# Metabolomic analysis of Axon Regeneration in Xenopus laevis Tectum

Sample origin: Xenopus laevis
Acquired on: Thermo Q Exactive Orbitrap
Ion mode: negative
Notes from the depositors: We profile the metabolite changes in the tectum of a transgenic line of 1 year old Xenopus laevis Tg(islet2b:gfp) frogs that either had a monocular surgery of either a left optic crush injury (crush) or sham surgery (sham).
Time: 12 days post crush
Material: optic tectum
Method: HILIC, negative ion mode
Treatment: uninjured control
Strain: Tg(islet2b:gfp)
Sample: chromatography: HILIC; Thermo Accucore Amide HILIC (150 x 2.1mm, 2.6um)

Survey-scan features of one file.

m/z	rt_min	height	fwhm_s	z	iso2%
134.8936	1.41	5.0e4	6	-	-
82.9706	1.41	2.5e4	8	-	-
256.0495	1.41	1.7e4	6	1	30
221.8001	1.43	2.3e5	5	-	-
178.9766	1.43	1.7e4	5	-	-
336.0780	1.43	1.0e4	4	-	-
136.8618	1.44	2.6e5	4	-	-
227.7934	1.44	1.2e5	5	-	-
312.7313	1.44	9.3e4	5	-	-
136.8609	1.44	9.1e4	3	-	-
314.7291	1.44	7.1e4	5	-	-
123.9010	1.44	7.0e4	6	-	-
190.9279	1.44	6.8e4	7	-	-
310.7334	1.44	5.6e4	5	-	-
125.8991	1.44	2.8e4	6	-	-
316.7267	1.44	2.7e4	5	1	-
142.8957	1.44	2.1e4	8	-	-
125.8980	1.44	2.0e4	6	-	-
229.7908	1.44	1.7e4	6	-	-
305.9633	1.44	1.1e4	10	-	-
307.9608	1.44	1.0e4	8	-	-
246.8050	1.46	5.7e4	6	-	-
244.8067	1.46	5.6e4	6	-	-
158.8700	1.46	1.2e4	6	-	-
267.7483	1.46	1.0e4	9	-	-
230.7661	1.48	6.2e4	8	-	-
232.7636	1.48	6.0e4	8	-	-
234.7614	1.48	3.6e4	9	-	-
210.8836	1.48	3.3e4	9	-	-
253.7727	1.48	2.7e4	6	-	-
255.7707	1.48	2.5e4	6	-	-
186.1030	1.48	2.4e4	7	-	-
248.8023	1.48	2.1e4	5	-	-
236.7586	1.48	1.6e4	6	-	-
112.9816	1.48	1.3e4	14	-	-
257.7680	1.48	1.2e4	7	-	-
391.1892	1.48	1.1e4	6	1	-
190.9999	1.49	4.7e4	4	-	-
164.0040	1.49	4.7e4	3	-	-
159.8685	1.49	3.8e4	5	-	-
313.7364	1.49	9.7e3	8	-	-
226.9782	1.51	1.9e5	4	-	-
166.8323	1.51	6.6e4	4	-	-
228.7984	1.51	3.2e4	3	-	-
336.8591	1.51	1.4e4	5	-	-
212.8818	1.51	1.2e4	8	-	-
326.8302	1.51	1.1e4	9	-	-
315.7342	1.51	1.0e4	9	-	-
224.8032	1.53	3.4e5	5	-	-
155.8733	1.53	3.0e5	7	1	33
170.8701	1.53	1.5e5	7	-	-
190.9279	1.53	1.2e5	5	1	6
172.8672	1.53	9.0e4	10	-	-
138.8591	1.53	7.5e4	7	-	-
238.8581	1.53	6.5e4	5	-	-
186.0014	1.53	5.4e4	7	1	-
135.9700	1.53	4.2e4	5	-	-
178.8148	1.53	3.4e4	6	-	-
126.8799	1.53	3.1e4	6	-	-
146.9377	1.53	3.0e4	4	-	-
112.9822	1.53	2.7e4	5	-	-
178.8797	1.53	2.6e4	8	-	-
176.8166	1.53	2.4e4	6	-	-
128.8770	1.53	2.0e4	6	-	-
174.8642	1.53	1.5e4	7	-	-
248.8870	1.53	1.4e4	6	-	-
197.8892	1.53	1.4e4	6	-	-
180.8780	1.53	1.3e4	12	-	-
132.8695	1.53	1.2e4	4	-	-
168.8748	1.53	1.0e4	10	-	-
187.8605	1.55	3.6e5	9	-	-
226.8012	1.55	1.7e5	7	-	-
207.8363	1.55	1.1e5	5	-	-
139.0010	1.55	1.0e5	6	-	-
240.8552	1.55	4.1e4	5	-	-
138.0046	1.55	3.0e4	13	-	-
206.0124	1.55	2.7e4	7	-	-
185.8651	1.55	2.4e4	12	-	-
247.8098	1.55	2.1e4	9	-	-
105.9593	1.55	2.0e4	20	-	-
185.8448	1.55	1.9e4	12	-	-
162.8345	1.55	1.5e4	8	-	-
265.8774	1.55	1.1e4	6	-	-
249.8080	1.55	1.0e4	10	-	-
165.0004	1.56	2.9e5	13	1	1
134.8649	1.56	2.8e5	13	-	-
113.9878	1.56	9.7e4	8	-	-
80.9736	1.56	8.7e4	4	-	-
191.0000	1.56	7.0e4	8	-	-
316.7393	1.56	3.8e4	8	-	-
82.9706	1.56	3.3e4	3	-	-
316.8746	1.56	2.3e4	12	-	-
190.0036	1.56	2.1e4	21	-	-
394.8910	1.56	1.9e4	8	-	-
318.7375	1.56	1.7e4	10	-	-
206.7890	1.56	1.2e4	9	-	-
87.0022	1.56	9.3e3	10	-	-
214.8796	1.60	8.7e4	5	-	-
112.9822	1.60	4.4e4	7	-	-
216.8767	1.60	2.5e4	5	-	-
195.8035	1.60	1.8e4	12	-	-
80.9736	1.62	1.9e5	7	-	-
92.0058	1.62	8.0e4	6	-	-
180.9725	1.62	6.1e4	4	-	-
82.9529	1.62	4.8e4	6	-	-
241.8988	1.62	3.4e4	6	-	-
183.8478	1.62	2.7e4	10	-	-
107.9927	1.62	2.0e4	8	-	-
102.9557	1.62	1.9e4	4	-	-
158.8460	1.63	3.0e5	8	-	-
68.9945	1.63	1.9e5	6	-	-
224.8033	1.63	1.6e5	5	-	-
166.8324	1.63	1.4e5	7	-	-
255.8224	1.63	1.4e5	4	-	-
209.8336	1.63	1.3e5	4	-	-
257.8195	1.63	1.3e5	4	-	-
248.9606	1.63	1.1e5	5	1	-
139.0010	1.63	9.7e4	6	-	-
148.0066	1.63	9.4e4	5	1	5
325.1845	1.63	9.3e4	15	1	4
287.7469	1.63	8.4e4	8	-	-
218.8170	1.63	8.4e4	4	-	-
164.0041	1.63	8.2e4	13	-	-
220.8142	1.63	7.1e4	4	-	-
289.7440	1.63	6.8e4	8	-	-
265.1481	1.63	6.6e4	20	1	-
243.7554	1.63	5.3e4	7	-	-
180.8992	1.63	5.0e4	4	-	-
311.1689	1.63	5.0e4	19	1	-
199.7997	1.63	4.7e4	9	-	-
114.9888	1.63	4.3e4	4	-	-
135.9701	1.63	4.1e4	5	-	-
259.8166	1.63	4.1e4	4	-	-
239.7603	1.63	4.1e4	10	-	-
126.9041	1.63	3.9e4	4	-	-
231.9317	1.63	3.7e4	4	-	-
128.9586	1.63	3.5e4	4	-	-
179.8414	1.63	3.2e4	4	-	-
332.0912	1.63	3.2e4	4	-	-
165.8358	1.63	3.0e4	9	-	-
146.9379	1.63	3.0e4	4	-	-
177.8442	1.63	2.8e4	5	-	-
297.1532	1.63	2.6e4	16	-	-
203.8441	1.63	2.6e4	4	-	-
161.8492	1.63	2.4e4	4	-	-
291.7411	1.63	2.4e4	8	-	-
115.0026	1.63	2.3e4	10	-	-
275.8243	1.63	2.3e4	19	-	-
163.8463	1.63	2.3e4	4	-	-
129.9748	1.63	2.3e4	5	-	-
222.8112	1.63	2.2e4	7	-	-
159.8445	1.63	2.1e4	4	-	-
339.2001	1.63	2.1e4	13	-	-
258.9161	1.63	1.8e4	12	-	-
182.8962	1.63	1.8e4	3	-	-
256.0497	1.63	1.7e4	4	-	-
157.8623	1.63	1.7e4	5	-	-
252.7778	1.63	1.7e4	9	-	-
211.8307	1.63	1.7e4	5	-	-
112.9966	1.63	1.6e4	4	-	-
254.7749	1.63	1.4e4	8	-	-
484.2644	1.63	1.4e4	25	-	-
342.1198	1.63	1.4e4	7	-	-
136.9089	1.63	1.4e4	3	-	-
287.0024	1.63	1.3e4	12	-	-
113.0166	1.63	1.3e4	5	-	-
125.8719	1.63	1.3e4	5	-	-
204.7912	1.63	1.2e4	10	-	-
112.9722	1.63	1.2e4	6	-	-
490.0722	1.63	1.2e4	6	-	-
245.9476	1.63	1.2e4	3	-	-
235.9262	1.63	1.2e4	5	-	-
159.8594	1.63	1.2e4	4	-	-
196.9465	1.63	1.2e4	6	-	-
208.9856	1.63	1.2e4	7	-	-
215.8684	1.63	1.1e4	3	-	-
488.0752	1.63	1.1e4	5	-	-
169.8735	1.63	1.1e4	3	-	-
199.8323	1.63	1.0e4	5	-	-
84.9500	1.63	1.0e4	7	-	-
421.2270	1.65	2.8e5	24	1	-
113.9878	1.65	1.9e5	14	-	-
241.7579	1.65	6.3e4	7	-	-
112.9823	1.65	5.2e4	12	-	-
287.0782	1.65	2.8e4	5	-	-
137.0082	1.65	2.8e4	6	-	-
288.0884	1.65	1.8e4	13	-	-
199.7980	1.65	1.6e4	8	-	-
173.0844	1.65	1.6e4	12	-	-
264.9347	1.65	1.2e4	7	-	-
245.7524	1.65	1.2e4	10	-	-
112.9914	1.65	1.1e4	5	-	-
207.0119	1.65	1.1e4	5	-	-
158.8459	1.69	9.8e4	8	-	-
195.8064	1.69	5.9e4	10	-	-
199.8006	1.69	3.4e4	8	-	-
199.7966	1.69	1.0e4	8	-	-
333.7999	1.69	9.7e3	7	-	-
196.8109	1.70	1.8e5	6	1	-
160.8426	1.70	7.0e4	10	-	-
162.8414	1.70	2.8e4	15	-	-
118.0036	1.70	1.1e4	22	-	-
191.8545	1.72	5.3e4	5	-	-
195.8152	1.72	4.9e4	7	-	-
135.9700	1.72	3.8e4	9	-	-
146.9651	1.72	2.1e4	7	-	-
110.9746	1.72	1.9e4	13	-	-
179.8413	1.72	1.4e4	5	-	-
199.8104	1.74	2.0e4	9	-	-
206.1126	1.74	1.4e4	14	-	-
222.8295	1.76	2.0e5	6	-	-
224.8266	1.76	1.9e5	7	-	-
185.8651	1.76	1.4e5	3	-	-
226.8237	1.76	5.5e4	7	-	-
309.1017	1.76	3.7e4	13	-	-
394.8908	1.76	3.0e4	5	-	-
273.8274	1.76	2.8e4	20	-	-
107.9927	1.76	1.9e4	6	-	-
298.9432	1.76	1.8e4	24	-	-
423.2229	1.76	1.5e4	22	-	-
251.8459	1.76	1.1e4	6	-	-
220.8343	1.76	1.1e4	7	-	-
287.0845	1.79	3.4e5	21	-	-
165.0004	1.79	3.2e5	7	-	-
235.0835	1.79	2.8e5	8	1	-
155.8733	1.79	2.7e5	3	-	-
218.0932	1.79	2.4e5	6	1	-
185.8651	1.79	1.7e5	3	-	-
68.9944	1.79	1.5e5	10	-	-
212.8843	1.79	1.5e5	4	-	-
139.0010	1.79	1.1e5	9	-	-
198.8079	1.79	7.9e4	3	-	-
265.8775	1.79	7.8e4	4	-	-
328.1282	1.79	7.7e4	16	1	-
186.8971	1.79	7.2e4	5	-	-
190.9999	1.79	7.0e4	9	-	-
141.8671	1.79	6.8e4	6	-	-
300.0968	1.79	6.2e4	16	1	-
190.9278	1.79	6.2e4	4	-	-
292.8965	1.79	5.8e4	4	-	-
186.1031	1.79	5.8e4	4	1	-
214.1346	1.79	5.7e4	7	1	-
159.8779	1.79	5.7e4	6	-	-
314.1126	1.79	5.2e4	8	1	-
138.8592	1.79	4.8e4	4	-	-
200.1189	1.79	4.5e4	6	1	-
239.9035	1.79	4.2e4	4	-	-
168.8863	1.79	4.0e4	4	-	-
316.8746	1.79	3.7e4	7	-	-
143.8642	1.79	3.5e4	6	-	-
161.8749	1.79	3.4e4	6	-	-
238.8581	1.79	3.4e4	5	-	-
594.3226	1.79	3.4e4	6	1	-
178.8798	1.79	3.4e4	7	-	-
343.8936	1.79	3.3e4	5	-	-
210.8669	1.79	3.1e4	4	-	-
159.8684	1.79	2.8e4	4	-	-
138.0046	1.79	2.7e4	8	-	-
267.8745	1.79	2.6e4	4	-	-
224.9086	1.79	2.5e4	6	-	-
240.8552	1.79	2.4e4	4	-	-
245.8948	1.79	2.4e4	4	-	-
122.8929	1.79	2.3e4	4	-	-
188.8941	1.79	2.0e4	4	-	-
332.1232	1.79	1.8e4	10	-	-
213.8828	1.79	1.8e4	4	-	-
240.9020	1.79	1.7e4	4	-	-
170.8833	1.79	1.6e4	5	-	-
249.8488	1.79	1.5e4	7	-	-
286.0726	1.79	1.5e4	5	-	-
215.8767	1.79	1.4e4	4	-	-
175.9805	1.79	1.4e4	9	-	-
237.8862	1.79	1.3e4	4	-	-
191.8617	1.79	1.2e4	5	-	-
195.9055	1.79	1.1e4	4	-	-
213.9162	1.79	1.1e4	4	-	-
438.2435	1.79	1.1e4	6	-	-
249.8080	1.79	1.0e4	4	-	-
391.1893	1.79	1.0e4	4	-	-
318.8718	1.79	9.3e3	6	-	-
134.8650	1.81	3.3e5	6	-	-
136.8621	1.81	3.2e5	5	-	-
186.0014	1.81	1.1e5	3	-	-
157.8715	1.81	9.5e4	5	-	-
136.8610	1.81	9.1e4	5	-	-
157.8703	1.81	4.8e4	5	-	-
178.8148	1.81	2.0e4	6	-	-
176.8167	1.81	1.7e4	6	-	-
275.9060	1.81	9.9e3	12	-	-
221.8003	1.83	2.4e5	5	-	-
230.7661	1.83	3.3e4	7	-	-
138.8592	1.84	5.2e4	3	-	-
232.7637	1.84	4.0e4	6	-	-
234.7615	1.84	2.9e4	5	-	-
180.8989	1.84	2.1e4	7	-	-
236.7589	1.84	9.9e3	4	-	-
164.0039	1.88	2.0e4	4	-	-
169.8327	1.88	1.3e4	5	-	-
167.8359	1.90	1.4e4	5	-	-
114.0163	1.91	6.1e4	8	-	-
310.7335	1.91	1.4e4	7	-	-
225.7957	1.93	2.7e5	4	-	-
210.8838	1.93	7.0e4	5	-	-
123.9011	1.93	6.5e4	3	-	-
227.7934	1.93	5.6e4	4	-	-
232.7638	1.93	5.0e4	4	-	-
180.9724	1.93	4.1e4	3	-	-
244.8069	1.93	4.1e4	4	-	-
234.7615	1.93	3.8e4	4	-	-
189.9310	1.93	3.8e4	6	-	-
246.8051	1.93	3.5e4	4	-	-
191.8544	1.93	3.2e4	5	-	-
125.8992	1.93	2.8e4	4	-	-
212.8818	1.93	2.7e4	3	-	-
336.8593	1.93	2.7e4	9	-	-
129.9747	1.93	2.7e4	3	-	-
258.9162	1.93	2.6e4	7	-	-
128.9585	1.93	2.5e4	3	-	-
312.7314	1.93	2.1e4	3	-	-
107.9927	1.93	2.1e4	7	-	-
253.7728	1.93	2.1e4	5	-	-
255.7708	1.93	1.9e4	4	-	-
314.7291	1.93	1.9e4	5	-	-
125.8981	1.93	1.5e4	8	-	-
257.7681	1.93	1.3e4	5	-	-
313.7366	1.93	1.3e4	14	-	-
248.8025	1.93	1.3e4	7	-	-
229.7909	1.93	9.3e3	5	-	-
190.9280	1.95	3.6e5	3	1	3
162.8383	1.95	2.9e5	4	-	-
186.0015	1.95	2.8e5	3	1	-
292.8966	1.95	2.4e5	7	-	-
157.8716	1.95	1.8e5	7	-	-
138.8592	1.95	8.3e4	7	-	-
164.8353	1.95	8.1e4	4	-	-
180.8991	1.95	8.0e4	3	-	-
146.9378	1.95	7.8e4	3	-	-
159.8687	1.95	7.5e4	7	-	-
191.0000	1.95	5.5e4	3	-	-
230.7662	1.95	4.7e4	4	-	-
112.9823	1.95	4.4e4	4	-	-
265.1482	1.95	3.7e4	10	-	-
235.9261	1.95	3.5e4	7	-	-
498.2802	1.95	3.1e4	4	-	-
173.0844	1.95	2.6e4	4	-	-
112.9816	1.95	2.6e4	4	-	-
176.8168	1.95	2.6e4	7	-	-
188.9326	1.95	2.5e4	7	-	-
159.8860	1.95	2.5e4	7	-	-
182.8962	1.95	2.4e4	3	-	-
105.9593	1.95	2.3e4	3	-	-
138.0046	1.95	2.1e4	3	-	-
315.7344	1.95	2.1e4	4	-	-
484.2643	1.95	1.4e4	15	-	-
179.9022	1.95	1.4e4	7	-	-
236.7588	1.95	1.3e4	4	-	-
161.8844	1.95	1.3e4	8	-	-
326.8304	1.95	1.2e4	9	-	-
191.9286	1.95	1.1e4	8	-	-
172.0908	1.95	1.1e4	4	-	-
353.8494	1.95	1.0e4	7	-	-
242.8874	1.97	1.2e4	6	-	-
191.8547	2.00	3.2e5	4	-	-
190.9280	2.00	2.8e5	4	-	-
185.8652	2.00	2.4e5	4	-	-
239.9037	2.00	2.3e5	4	-	-
164.8353	2.00	2.3e5	9	-	-
186.8972	2.00	2.2e5	3	-	-
205.8393	2.00	2.1e5	10	-	-
265.8776	2.00	1.9e5	6	-	-
245.8949	2.00	1.9e5	4	-	-
207.8364	2.00	1.8e5	12	-	-
136.8610	2.00	1.7e5	9	-	-
139.0010	2.00	1.6e5	4	-	-
224.9087	2.00	1.4e5	4	-	-
197.8894	2.00	1.4e5	4	-	-
186.1032	2.00	1.2e5	4	-	-
300.0969	2.00	1.1e5	8	1	-
164.0041	2.00	9.9e4	10	-	-
157.8703	2.00	9.9e4	7	-	-
159.8779	2.00	9.7e4	4	-	-
141.8672	2.00	9.6e4	3	-	-
226.8013	2.00	9.6e4	7	-	-
168.8863	2.00	8.9e4	4	-	-
207.9184	2.00	8.8e4	3	-	-
220.8141	2.00	8.2e4	6	-	-
107.9927	2.00	7.4e4	8	-	-
188.8943	2.00	7.1e4	4	-	-
213.9164	2.00	7.0e4	4	-	-
218.8169	2.00	6.9e4	8	-	-
240.9022	2.00	6.9e4	4	-	-
180.9726	2.00	6.7e4	4	-	-
248.9606	2.00	6.7e4	4	-	-
238.8582	2.00	6.5e4	4	-	-
267.8746	2.00	6.5e4	6	-	-
209.8334	2.00	6.5e4	12	-	-
195.9056	2.00	6.4e4	4	-	-
210.8671	2.00	6.4e4	4	-	-
170.8702	2.00	6.4e4	4	-	-
129.9749	2.00	6.4e4	3	-	-
